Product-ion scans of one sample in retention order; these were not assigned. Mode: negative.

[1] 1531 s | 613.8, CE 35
308.0 28
559.7 100
567.8 27
571.7 43
575.5 24
585.9 23
590.7 63
594.8 81
595.8 94

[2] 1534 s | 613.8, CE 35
469.9 51
550.1 27
567.8 100
596.0 38
604.4 74

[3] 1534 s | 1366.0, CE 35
432.5 100

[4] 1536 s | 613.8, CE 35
448.3 11
451.9 7
565.9 8
567.9 90
573.3 14
578.4 38
584.8 75
596.1 15
599.1 12
605.0 100

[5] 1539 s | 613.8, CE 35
539.7 66
548.2 44
568.0 21
569.8 100
570.6 12
583.3 25
591.0 14
592.7 8
596.4 10
604.2 87
605.3 7

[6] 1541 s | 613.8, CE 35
190.9 66
305.8 100
467.2 51
525.8 13
545.4 75
550.0 34
552.7 22
581.2 24
590.4 13
595.9 75
596.6 44
604.5 99

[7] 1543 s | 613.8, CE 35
216.0 25
549.6 28
556.6 54
566.9 39
567.8 70
569.7 67
570.4 21
586.0 43
587.7 41
592.7 100
595.8 14
600.6 77
613.6 15

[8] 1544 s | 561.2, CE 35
289.5 32
473.1 20
475.6 7
487.0 42
492.8 46
499.0 11
514.7 80
527.5 17
529.8 12
537.8 100
539.8 27
540.8 83
542.7 52
543.4 23
550.8 19
551.4 64

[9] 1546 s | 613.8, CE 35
467.8 40
523.1 8
523.8 4
540.8 16
567.7 100
568.4 21
570.1 5
590.3 57
599.7 13
604.9 67
614.1 22

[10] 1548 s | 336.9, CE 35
138.9 1
146.9 13
190.9 72
262.8 6
290.8 3
292.9 100

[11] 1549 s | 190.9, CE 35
102.8 1
146.8 100

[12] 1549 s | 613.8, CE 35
526.1 56
539.9 11
540.8 55
554.8 22
567.6 39
569.6 68
583.7 57
585.6 40
590.7 71
596.5 100

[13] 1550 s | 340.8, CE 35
190.9 4
212.0 3
247.0 1
278.9 1
294.8 64
296.9 100
299.7 2
309.2 3
312.9 5
322.9 44
340.8 2

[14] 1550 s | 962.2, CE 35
815.5 9
872.7 100
880.5 78
888.3 71
904.4 37
915.8 73

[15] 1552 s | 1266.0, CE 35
906.2 11
1006.0 16
1106.1 100

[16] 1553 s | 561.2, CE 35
346.9 18
415.7 32
473.8 12
498.8 8
507.2 15
511.9 20
514.8 100
516.9 49
527.8 10
529.3 63
531.0 29
537.9 48
538.9 20
542.9 3
544.2 19
545.9 21
551.8 12

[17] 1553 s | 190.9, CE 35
146.8 100
149.2 1
164.2 1
173.0 4

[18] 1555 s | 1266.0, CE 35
1005.7 4
1006.3 12
1106.0 100

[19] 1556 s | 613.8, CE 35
591.1 100

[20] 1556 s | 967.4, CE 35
806.3 20
884.6 9
899.7 14
946.1 42
959.9 100

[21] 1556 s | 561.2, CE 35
371.0 32
449.1 13
470.0 18
473.7 30
476.5 20
492.6 29
515.0 54
516.1 82
516.9 45
517.7 31
538.3 100
542.9 32
543.9 9

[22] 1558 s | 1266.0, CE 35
1006.3 6
1105.9 100

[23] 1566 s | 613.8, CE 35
488.1 28
545.8 15
550.8 11
551.8 27
567.6 47
569.6 50
571.0 23
571.8 21
583.3 43
590.6 27
596.3 100
598.7 14
613.7 48

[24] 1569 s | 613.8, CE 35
418.2 8
546.0 12
567.8 49
569.7 38
572.6 32
583.4 21
585.7 30
590.2 65
595.8 100
605.2 8

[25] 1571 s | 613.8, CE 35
419.8 15
428.0 17
496.9 15
511.9 20
528.2 10
540.8 12
550.2 21
567.9 100
569.0 45
569.8 43
590.2 15
603.7 24
613.8 25

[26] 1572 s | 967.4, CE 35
806.2 37
807.1 100
921.4 16
940.7 26
949.0 12
950.7 6

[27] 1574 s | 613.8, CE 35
232.0 23
470.0 15
511.9 42
524.0 44
549.5 13
569.1 19
590.7 15
596.4 62
604.8 18
614.0 100

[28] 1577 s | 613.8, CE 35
470.1 31
544.9 42
567.9 65
569.0 43
585.1 17
590.2 13
591.4 38
596.2 84
596.9 78
605.0 44
605.8 24
613.6 100

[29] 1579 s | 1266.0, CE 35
906.2 4
1006.3 6
1106.0 100
1196.4 3

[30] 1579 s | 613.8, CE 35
525.6 11
539.1 32
567.9 64
570.1 25
572.8 16
581.0 27
582.2 13
595.9 100
604.4 41

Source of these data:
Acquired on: LTQ-FT (Thermo Fisher Scientific)
Run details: blank or medium control
Title: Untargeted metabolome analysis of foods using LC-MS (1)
